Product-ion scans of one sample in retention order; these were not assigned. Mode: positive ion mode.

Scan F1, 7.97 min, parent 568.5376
[117.091, 6] [133.087, 9] [137.053, 2] [155.085, 2]
[177.085, 2] [177.111, 15] [205.145, 2] [221.141, 6]
[224.159, 2] [225.260, 2] [239.149, 3] [265.162, 7]
[266.163, 3] [270.290, 6] [271.206, 2] [283.175, 2]
[309.192, 2] [310.190, 2] [313.311, 8] [314.314, 5]
[315.312, 3] [327.201, 23] [328.207, 4] [329.196, 2]
[329.221, 2] [338.104, 2] [357.336, 9] [358.345, 3]
[445.398, 2] [463.401, 5] [507.438, 3] [508.428, 2]
[551.451, 100] [552.343, 2] [552.455, 43] [553.458, 6]

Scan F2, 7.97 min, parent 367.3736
[97.103, 2] [105.075, 2] [106.070, 1] [115.054, 2]
[117.071, 3] [119.082, 3] [121.100, 2] [125.130, 1]
[128.063, 1] [131.083, 2] [133.102, 2] [143.087, 2]
[145.104, 6] [146.105, 3] [159.116, 4] [160.117, 1]
[173.135, 2] [175.152, 2] [179.178, 2] [185.130, 2]
[199.150, 3] [201.168, 2] [205.191, 1] [243.079, 2]
[243.099, 2] [247.250, 3] [249.257, 2] [255.207, 3]
[261.254, 1] [262.264, 2] [271.237, 1] [274.249, 2]
[283.302, 1] [285.251, 2] [300.274, 1] [365.135, 100]

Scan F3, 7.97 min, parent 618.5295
[105.031, 88] [197.004, 73] [228.820, 92] [245.137, 77]
[290.305, 100] [313.269, 85] [426.350, 88] [520.350, 81]
[566.497, 100] [598.480, 77] [601.338, 77] [615.462, 85]
[616.460, 85]

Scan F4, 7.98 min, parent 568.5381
[117.091, 1] [131.070, 1] [133.085, 21] [134.088, 2]
[135.098, 1] [141.159, 2] [154.175, 1] [177.112, 10]
[179.118, 1] [221.139, 6] [222.147, 1] [225.258, 2]
[239.150, 1] [265.163, 5] [269.284, 2] [283.173, 3]
[309.187, 3] [313.310, 9] [314.315, 3] [327.200, 21]
[328.204, 3] [357.335, 12] [358.336, 2] [445.392, 2]
[463.401, 2] [507.422, 2] [508.425, 1] [533.427, 1]
[551.451, 100] [552.454, 28] [553.459, 9] [554.460, 1]

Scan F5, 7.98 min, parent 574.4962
[135.098, 26] [178.097, 23] [207.172, 21] [225.124, 21]
[227.193, 21] [237.086, 26] [261.112, 56] [262.122, 42]
[275.202, 26] [332.034, 26] [337.102, 100] [338.111, 17]
[343.205, 24] [365.134, 63] [371.224, 22] [424.247, 24]
[429.196, 23] [517.289, 21] [540.492, 22] [554.451, 16]
[571.058, 24] [571.491, 37] [572.298, 16] [572.396, 18]
[572.478, 28] [572.795, 21]

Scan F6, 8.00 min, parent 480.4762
[105.035, 2] [105.073, 2] [117.093, 2] [133.085, 9]
[136.073, 2] [141.111, 4] [141.164, 2] [151.097, 2]
[155.189, 2] [161.074, 2] [169.193, 2] [177.111, 8]
[183.209, 2] [189.963, 2] [195.126, 2] [221.137, 2]
[227.274, 2] [239.148, 38] [240.145, 2] [241.158, 2]
[298.196, 2] [303.157, 2] [313.308, 8] [314.309, 3]
[351.866, 2] [357.338, 6] [358.329, 3] [368.303, 2]
[441.228, 2] [447.356, 2] [463.398, 100] [464.402, 24]
[464.492, 2] [465.403, 8] [465.461, 2] [478.373, 2]

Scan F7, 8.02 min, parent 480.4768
[117.090, 1] [133.086, 18] [134.087, 2] [141.165, 3]
[151.096, 1] [169.195, 2] [177.113, 10] [195.124, 2]
[221.136, 4] [225.260, 3] [239.149, 32] [240.152, 5]
[269.285, 3] [313.309, 8] [314.311, 2] [357.335, 4]
[358.338, 1] [419.372, 2] [463.399, 100] [464.402, 38]
[465.407, 4] [466.406, 1]

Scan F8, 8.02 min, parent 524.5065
[107.086, 5] [117.093, 6] [133.087, 8] [133.989, 5]
[135.121, 6] [139.149, 6] [149.061, 6] [155.178, 5]
[169.197, 6] [177.109, 23] [195.122, 5] [209.117, 5]
[222.142, 5] [223.094, 5] [239.151, 10] [251.128, 6]
[253.149, 6] [254.146, 5] [278.234, 6] [283.175, 23]
[295.230, 5] [313.306, 13] [357.329, 9] [365.139, 5]
[436.762, 5] [463.391, 5] [465.426, 5] [507.425, 100]
[508.365, 5] [508.426, 36] [509.402, 5] [509.436, 9]
[510.406, 7] [521.212, 8] [522.221, 6] [522.591, 7]

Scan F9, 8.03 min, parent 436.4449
[89.062, 2] [105.071, 2] [107.069, 1] [111.113, 2]
[113.136, 2] [127.149, 2] [130.093, 2] [131.089, 2]
[133.086, 14] [151.098, 2] [169.195, 1] [177.114, 9]
[183.204, 2] [195.122, 30] [196.127, 6] [197.121, 2]
[208.143, 1] [225.256, 4] [227.124, 2] [227.231, 1]
[229.196, 2] [239.144, 1] [269.281, 2] [313.309, 4]
[357.344, 2] [376.351, 1] [414.216, 1] [418.789, 2]
[419.373, 100] [419.479, 1] [419.835, 1] [420.374, 24]
[421.379, 3] [422.386, 3] [433.294, 2] [434.339, 2]

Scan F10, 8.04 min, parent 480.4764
[97.099, 2] [122.095, 2] [126.138, 2] [131.070, 2]
[133.085, 8] [134.087, 2] [141.112, 2] [151.099, 3]
[156.186, 3] [166.989, 2] [174.150, 2] [177.112, 4]
[182.201, 2] [203.165, 2] [221.138, 4] [225.059, 2]
[225.251, 4] [232.195, 2] [239.150, 28] [240.152, 2]
[251.273, 2] [269.286, 3] [270.283, 2] [295.060, 2]
[309.197, 2] [313.311, 7] [314.309, 4] [357.331, 6]
[375.336, 3] [435.367, 4] [460.810, 2] [461.177, 2]
[463.398, 100] [464.401, 27] [465.407, 9] [474.213, 2]

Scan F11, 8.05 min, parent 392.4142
[107.082, 3] [109.075, 3] [111.113, 2] [113.131, 2]
[118.095, 2] [127.152, 2] [131.089, 2] [133.086, 26]
[134.087, 7] [150.895, 2] [151.097, 100] [152.101, 12]
[153.106, 3] [153.162, 2] [155.182, 3] [157.100, 2]
[165.157, 2] [167.179, 2] [173.134, 2] [183.205, 4]
[225.068, 2] [225.256, 10] [226.264, 3] [245.128, 2]
[251.049, 2] [270.288, 3] [293.110, 2] [313.312, 5]
[314.318, 2] [335.816, 3] [340.096, 2] [350.067, 2]
[374.210, 3] [375.346, 77] [376.348, 27] [377.351, 7]

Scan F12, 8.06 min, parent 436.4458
[107.092, 4] [113.134, 4] [133.086, 17] [135.100, 3]
[139.149, 3] [151.097, 7] [169.193, 4] [177.111, 6]
[183.228, 4] [191.182, 4] [195.123, 56] [196.129, 8]
[225.255, 4] [226.918, 4] [243.158, 4] [245.097, 3]
[283.155, 4] [313.309, 10] [314.312, 3] [316.151, 4]
[324.717, 3] [357.324, 4] [373.342, 3] [375.356, 4]
[402.340, 3] [406.360, 3] [419.373, 100] [420.379, 40]
[420.460, 3] [421.376, 9] [422.372, 3] [434.327, 3]

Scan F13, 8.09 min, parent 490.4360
[115.113, 12] [117.090, 12] [173.153, 44] [185.136, 10]
[210.173, 8] [214.156, 37] [231.194, 15] [233.173, 15]
[241.203, 9] [249.208, 8] [251.185, 11] [270.225, 16]
[272.194, 15] [291.217, 11] [298.740, 27] [307.259, 10]
[318.229, 9] [327.762, 12] [330.251, 8] [347.287, 12]
[358.269, 9] [382.260, 8] [429.277, 10] [473.353, 14]
[481.869, 100] [482.373, 35] [482.874, 16] [483.361, 14]
[484.352, 69] [484.848, 14] [485.348, 10]

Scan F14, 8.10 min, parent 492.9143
[115.110, 29] [117.089, 15] [173.154, 44] [214.153, 33]
[231.196, 22] [232.199, 8] [243.175, 17] [261.112, 7]
[269.721, 10] [272.197, 10] [272.700, 11] [291.210, 10]
[301.221, 12] [302.220, 7] [307.248, 8] [312.217, 14]
[330.240, 13] [347.274, 11] [356.785, 7] [446.325, 8]
[481.872, 37] [482.375, 35] [482.880, 15] [484.347, 100]
[484.852, 44] [485.356, 22] [487.317, 8] [490.389, 21]
[490.878, 13] [491.384, 10]

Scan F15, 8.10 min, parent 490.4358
[115.110, 21] [117.089, 27] [173.155, 73] [174.159, 14]
[175.131, 9] [175.159, 13] [214.156, 21] [231.197, 20]
[243.178, 30] [251.182, 10] [269.720, 18] [272.196, 29]
[272.697, 17] [290.243, 13] [298.740, 22] [299.243, 18]
[301.218, 14] [310.222, 9] [385.807, 16] [388.278, 10]
[405.323, 11] [481.870, 100] [482.372, 54] [482.871, 24]
[483.370, 9] [484.349, 91] [484.850, 54] [485.350, 10]

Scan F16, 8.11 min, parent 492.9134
[115.112, 41] [117.091, 32] [173.153, 48] [174.158, 18]
[185.132, 13] [186.124, 15] [214.155, 41] [231.194, 50]
[233.172, 21] [243.175, 39] [269.720, 32] [270.221, 17]
[272.196, 31] [272.699, 16] [273.194, 15] [289.234, 25]
[298.744, 13] [301.213, 22] [301.716, 22] [330.241, 16]
[347.270, 18] [371.233, 14] [406.331, 15] [481.870, 90]
[481.920, 19] [482.374, 41] [482.870, 44] [484.348, 100]
[484.850, 56] [485.352, 49] [490.387, 55] [490.887, 27]
[491.382, 21]

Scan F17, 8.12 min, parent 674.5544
[95.088, 9] [105.033, 8] [123.115, 8] [141.112, 13]
[145.107, 9] [155.112, 10] [171.102, 9] [179.064, 8]
[184.026, 9] [195.077, 9] [213.112, 31] [227.127, 34]
[254.048, 10] [258.162, 10] [283.271, 10] [297.325, 11]
[327.298, 8] [337.101, 35] [365.134, 100] [383.210, 35]
[384.213, 11] [399.197, 8] [401.214, 50] [401.266, 9]
[402.215, 19] [457.291, 8] [469.355, 20] [470.358, 14]
[483.366, 21] [639.449, 16] [640.453, 28] [641.448, 10]
[655.480, 8] [671.455, 8] [671.516, 18] [671.959, 8]

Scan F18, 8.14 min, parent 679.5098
[109.100, 3] [121.098, 2] [137.095, 2] [141.076, 3]
[225.124, 2] [233.172, 3] [236.138, 2] [264.209, 2]
[287.042, 2] [287.240, 2] [288.252, 3] [311.298, 2]
[321.204, 2] [337.104, 37] [338.108, 10] [339.113, 2]
[365.135, 100] [366.140, 26] [367.145, 4] [385.255, 3]
[485.383, 2] [533.383, 2] [628.552, 2] [663.441, 3]
[676.462, 2] [676.625, 2] [677.416, 1]

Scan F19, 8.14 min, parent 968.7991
[115.109, 23] [155.060, 23] [205.128, 26] [222.160, 23]
[232.113, 25] [232.195, 23] [242.056, 27] [311.199, 27]
[317.028, 27] [399.237, 27] [425.226, 28] [435.255, 27]
[537.339, 23] [540.376, 23] [545.356, 32] [723.158, 25]
[963.721, 27] [964.513, 28] [964.661, 25] [964.735, 100]
[965.746, 91] [966.672, 22]

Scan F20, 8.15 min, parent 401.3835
[91.056, 49] [95.045, 40] [95.084, 49] [105.067, 49]
[107.080, 43] [109.062, 45] [109.100, 49] [119.085, 40]
[121.065, 49] [132.097, 47] [133.067, 51] [135.114, 47]
[147.080, 83] [159.116, 49] [172.123, 47] [173.130, 49]
[178.910, 62] [195.105, 45] [199.172, 45] [209.140, 47]
[211.134, 45] [233.226, 57] [239.071, 49] [239.175, 43]
[247.240, 43] [291.269, 100] [292.268, 38] [303.067, 45]
[327.197, 57] [341.950, 43] [383.332, 53] [399.318, 77]
[399.412, 51]

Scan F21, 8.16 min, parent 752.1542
[95.047, 54] [101.097, 46] [108.091, 56] [115.111, 56]
[117.090, 88] [149.132, 46] [159.122, 54] [173.156, 100]
[231.193, 42] [233.147, 54] [233.175, 86] [239.160, 64]
[265.950, 42] [269.725, 46] [301.291, 42] [305.193, 44]
[337.104, 42] [359.934, 40] [365.135, 46] [406.191, 42]
[407.303, 42] [425.378, 44] [538.847, 52] [645.164, 42]
[646.806, 40] [695.492, 42] [743.590, 44] [746.662, 42]
[749.560, 68] [749.653, 40] [750.521, 60]

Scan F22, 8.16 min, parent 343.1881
[105.033, 46] [106.036, 6] [160.903, 6] [163.043, 9]
[163.075, 100] [164.080, 15] [165.085, 5] [209.180, 8]
[297.051, 6] [310.211, 6] [315.228, 8] [327.193, 6]

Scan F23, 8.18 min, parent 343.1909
[105.033, 48] [107.965, 6] [152.995, 5] [162.007, 5]
[163.075, 100] [164.079, 16] [227.136, 6] [229.097, 5]
[253.905, 6] [282.202, 7] [300.677, 7] [341.393, 4]

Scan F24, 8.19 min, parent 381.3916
[91.053, 50] [105.070, 72] [107.086, 27] [115.053, 47]
[119.085, 41] [121.102, 63] [125.140, 35] [130.080, 27]
[131.083, 79] [133.103, 100] [137.138, 30] [143.086, 55]
[145.102, 92] [146.101, 35] [147.114, 47] [159.117, 48]
[171.117, 31] [173.135, 73] [177.162, 26] [181.154, 27]
[199.146, 59] [213.182, 37] [215.173, 35] [227.184, 28]
[233.226, 56] [241.192, 49] [242.204, 29] [249.260, 26]
[250.090, 30] [251.235, 28] [255.213, 63] [256.215, 44]
[262.264, 45] [272.218, 35] [297.266, 38] [313.293, 41]

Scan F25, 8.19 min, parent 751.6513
[115.110, 100] [117.090, 47] [165.091, 28] [173.154, 76]
[177.138, 26] [227.126, 29] [231.189, 29] [233.170, 32]
[250.187, 29] [261.109, 24] [267.124, 26] [285.216, 28]
[301.229, 29] [313.223, 24] [330.210, 28] [331.320, 25]
[337.216, 24] [345.806, 32] [349.253, 28] [365.134, 45]
[380.265, 24] [424.280, 23] [425.197, 31] [425.308, 24]
[435.824, 26] [505.344, 28] [555.356, 23] [735.491, 31]
[742.683, 26] [748.481, 26] [749.486, 90]

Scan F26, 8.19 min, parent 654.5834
[95.086, 7] [105.030, 6] [121.098, 7] [131.082, 6]
[167.107, 7] [228.129, 7] [250.193, 9] [258.174, 8]
[277.102, 6] [282.282, 6] [289.114, 7] [293.219, 7]
[311.221, 7] [311.295, 33] [312.300, 9] [335.218, 7]
[337.104, 100] [338.106, 65] [339.109, 23] [340.109, 5]
[340.323, 6] [343.138, 7] [365.127, 6] [428.751, 8]
[446.346, 8] [630.248, 7] [637.497, 8] [638.478, 9]
[639.515, 7] [641.495, 6] [651.439, 27] [652.425, 19]
[652.472, 12] [652.984, 8]

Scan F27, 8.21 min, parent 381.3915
[92.059, 28] [104.065, 31] [109.097, 31] [117.071, 26]
[119.082, 28] [123.116, 27] [129.071, 26] [130.079, 28]
[131.083, 31] [133.101, 100] [145.102, 95] [146.110, 36]
[147.119, 56] [149.129, 28] [153.160, 32] [157.106, 32]
[159.116, 73] [165.162, 33] [175.028, 29] [187.148, 58]
[201.164, 32] [209.223, 27] [213.167, 27] [215.178, 36]
[219.218, 27] [220.082, 27] [221.239, 28] [243.214, 29]
[260.249, 29] [261.258, 33] [273.259, 46] [275.281, 40]
[299.275, 33] [315.304, 41] [326.291, 28] [339.114, 27]

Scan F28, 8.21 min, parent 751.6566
[115.111, 56] [141.116, 11] [163.109, 13] [173.156, 55]
[174.155, 14] [219.174, 11] [231.197, 18] [232.198, 16]
[234.162, 11] [282.038, 14] [311.252, 14] [360.221, 11]
[365.138, 12] [372.961, 13] [389.254, 14] [407.282, 11]
[407.378, 11] [417.692, 11] [435.264, 11] [442.359, 12]
[444.341, 11] [472.228, 11] [493.240, 15] [497.295, 11]
[613.401, 13] [615.753, 11] [651.461, 13] [731.001, 12]
[735.541, 13] [743.547, 23] [744.097, 14] [748.499, 11]
[748.712, 12] [749.480, 100]

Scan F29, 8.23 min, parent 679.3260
[135.116, 2] [156.110, 3] [213.101, 2] [241.160, 2]
[243.098, 2] [261.108, 2] [279.234, 2] [285.276, 2]
[325.222, 3] [336.126, 2] [336.166, 2] [337.105, 34]
[337.238, 2] [338.107, 15] [339.109, 5] [344.156, 3]
[357.137, 2] [362.277, 2] [364.957, 3] [365.136, 100]
[366.138, 31] [367.149, 7] [367.179, 2] [391.332, 2]
[408.254, 3] [495.312, 2] [499.369, 2] [615.472, 2]
[645.402, 2] [649.469, 2] [665.447, 2] [676.479, 2]
[677.447, 4] [677.497, 3]

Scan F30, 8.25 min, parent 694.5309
[97.101, 62] [125.095, 100] [135.082, 54] [153.088, 57]
[157.117, 51] [175.129, 65] [189.105, 59] [211.090, 92]
[227.114, 62] [244.165, 76] [245.150, 54] [285.098, 62]
[299.155, 62] [302.725, 65] [303.126, 59] [313.315, 57]
[328.756, 57] [337.100, 59] [353.072, 54] [365.139, 38]
[366.148, 51] [377.278, 54] [381.113, 43] [398.230, 100]
[399.226, 59] [416.234, 62] [435.305, 54] [445.276, 51]
[484.375, 38] [507.371, 54] [582.283, 57] [605.710, 65]
[609.390, 54] [691.393, 41] [691.446, 49] [692.503, 92]

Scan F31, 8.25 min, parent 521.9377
[97.099, 18] [115.071, 20] [115.110, 29] [117.091, 35]
[173.153, 52] [214.156, 18] [231.201, 31] [243.184, 22]
[270.215, 18] [272.198, 30] [290.166, 18] [293.215, 18]
[298.739, 23] [301.219, 18] [311.296, 35] [330.232, 18]
[330.322, 19] [405.333, 23] [427.301, 24] [437.823, 17]
[455.860, 18] [502.392, 21] [505.429, 28] [510.889, 74]
[511.391, 40] [511.897, 41] [512.395, 17] [513.373, 98]
[513.872, 34] [514.363, 36] [515.152, 18] [519.400, 53]
[519.912, 100]

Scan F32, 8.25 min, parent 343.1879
[105.034, 44] [106.038, 11] [109.100, 5] [115.968, 6]
[122.054, 7] [126.097, 5] [163.075, 100] [164.077, 18]
[165.081, 6] [231.169, 6] [239.145, 6] [261.109, 6]
[263.121, 6] [265.257, 6] [300.317, 5] [301.081, 6]
[309.204, 6] [325.229, 5] [340.393, 5] [341.402, 6]

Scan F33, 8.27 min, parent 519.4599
[115.114, 20] [117.090, 23] [173.154, 66] [174.157, 26]
[185.144, 13] [231.200, 17] [233.170, 23] [243.180, 21]
[269.722, 22] [272.190, 13] [298.740, 33] [299.245, 23]
[299.750, 14] [301.208, 22] [327.753, 21] [328.264, 18]
[330.251, 24] [389.266, 16] [415.273, 14] [424.326, 22]
[454.400, 14] [493.101, 15] [503.361, 13] [505.400, 14]
[510.890, 100] [511.394, 97] [511.894, 48] [512.399, 21]
[513.368, 83] [513.864, 46] [514.365, 17]

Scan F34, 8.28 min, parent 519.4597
[115.111, 22] [117.090, 12] [173.154, 34] [175.132, 22]
[214.154, 13] [231.197, 5] [233.173, 19] [243.174, 10]
[269.718, 22] [270.220, 18] [270.725, 5] [272.197, 8]
[289.237, 6] [298.741, 8] [299.238, 15] [301.217, 5]
[330.243, 5] [347.279, 8] [369.262, 7] [502.376, 9]
[510.892, 100] [511.393, 76] [511.893, 20] [512.401, 6]
[513.371, 44] [513.870, 19] [514.374, 11]

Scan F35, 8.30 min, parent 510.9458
[115.111, 24] [116.117, 7] [117.091, 22] [173.153, 100]
[174.156, 10] [175.134, 20] [185.134, 14] [191.155, 7]
[214.155, 13] [231.193, 33] [232.197, 9] [233.175, 17]
[241.201, 15] [243.174, 18] [251.184, 11] [269.718, 22]
[272.194, 16] [289.237, 17] [291.216, 7] [298.740, 20]
[299.237, 7] [301.216, 9] [311.230, 12] [347.278, 14]
[349.258, 7] [405.324, 10] [414.825, 9] [424.324, 7]
[429.281, 10] [445.305, 8] [482.377, 11] [508.388, 7]

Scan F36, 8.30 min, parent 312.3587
[87.058, 7] [105.035, 33] [107.965, 8] [111.115, 8]
[125.092, 9] [127.109, 7] [135.075, 7] [139.985, 17]
[141.984, 8] [149.058, 100] [150.139, 7] [156.107, 9]
[158.964, 7] [162.997, 8] [169.887, 7] [177.164, 7]
[185.092, 8] [199.105, 8] [199.175, 8] [209.079, 9]
[219.206, 7] [223.204, 9] [234.196, 7] [242.216, 8]
[255.879, 8] [257.188, 10] [257.249, 9] [270.015, 9]
[272.901, 10] [273.215, 7] [274.898, 7] [290.210, 8]
[293.201, 8] [294.217, 7] [310.246, 8] [310.306, 8]

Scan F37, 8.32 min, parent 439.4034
[109.066, 23] [109.101, 39] [117.071, 23] [119.082, 23]
[121.072, 27] [122.111, 30] [123.079, 28] [123.118, 37]
[133.104, 25] [135.080, 65] [147.116, 27] [149.095, 100]
[150.103, 27] [151.093, 24] [151.134, 27] [163.110, 27]
[163.155, 24] [165.009, 28] [175.146, 29] [178.132, 24]
[184.212, 25] [192.142, 26] [198.144, 26] [199.158, 29]
[201.164, 36] [207.166, 24] [217.161, 25] [217.192, 29]
[239.148, 51] [252.188, 23] [271.173, 25] [301.214, 24]
[343.304, 33] [349.175, 23] [401.127, 23] [419.368, 25]

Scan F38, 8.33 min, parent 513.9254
[108.086, 11] [115.112, 37] [117.091, 18] [173.153, 100]
[174.155, 11] [175.134, 27] [177.088, 16] [203.163, 11]
[214.156, 53] [231.201, 14] [233.173, 21] [239.240, 11]
[241.204, 11] [243.173, 38] [269.719, 25] [270.744, 11]
[272.199, 12] [289.239, 16] [298.745, 16] [299.245, 10]
[301.715, 11] [307.249, 16] [308.247, 10] [327.756, 11]
[330.248, 15] [347.289, 11] [357.787, 17] [369.262, 11]
[395.805, 11] [405.329, 19] [407.284, 11] [427.303, 13]
[441.328, 11] [510.902, 32] [511.392, 83] [512.406, 12]

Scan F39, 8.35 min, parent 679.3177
[105.029, 2] [107.068, 2] [221.140, 3] [254.257, 3]
[278.218, 4] [284.259, 2] [292.888, 2] [313.269, 2]
[315.232, 3] [337.104, 51] [338.107, 9] [339.104, 2]
[341.263, 2] [348.302, 2] [365.135, 100] [366.139, 20]
[367.136, 3] [369.149, 2] [407.174, 3] [419.221, 2]
[425.247, 2] [443.281, 2] [470.409, 2] [513.312, 3]
[593.320, 2] [653.487, 3] [676.372, 2] [676.485, 2]
[676.598, 2] [677.487, 3]

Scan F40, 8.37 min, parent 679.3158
[121.100, 2] [175.133, 1] [179.171, 1] [203.100, 1]
[227.126, 2] [243.099, 2] [244.104, 1] [255.120, 2]
[263.240, 2] [331.190, 1] [337.105, 41] [338.108, 12]
[339.113, 2] [340.106, 3] [350.242, 2] [362.034, 1]
[365.136, 100] [366.140, 29] [367.143, 7] [368.158, 2]
[368.680, 1] [379.244, 2] [383.147, 2] [390.796, 2]
[407.302, 2] [409.230, 2] [422.230, 2] [451.337, 2]
[472.832, 2] [481.998, 2] [572.783, 2] [644.345, 1]
[660.509, 2] [675.968, 2] [676.092, 2] [677.496, 3]

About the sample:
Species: Homo sapiens
Instrument: maXis
Study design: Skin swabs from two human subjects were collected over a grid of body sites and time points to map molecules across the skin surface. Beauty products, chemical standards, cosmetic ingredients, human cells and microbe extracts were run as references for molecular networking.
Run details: material: skin swab
Project: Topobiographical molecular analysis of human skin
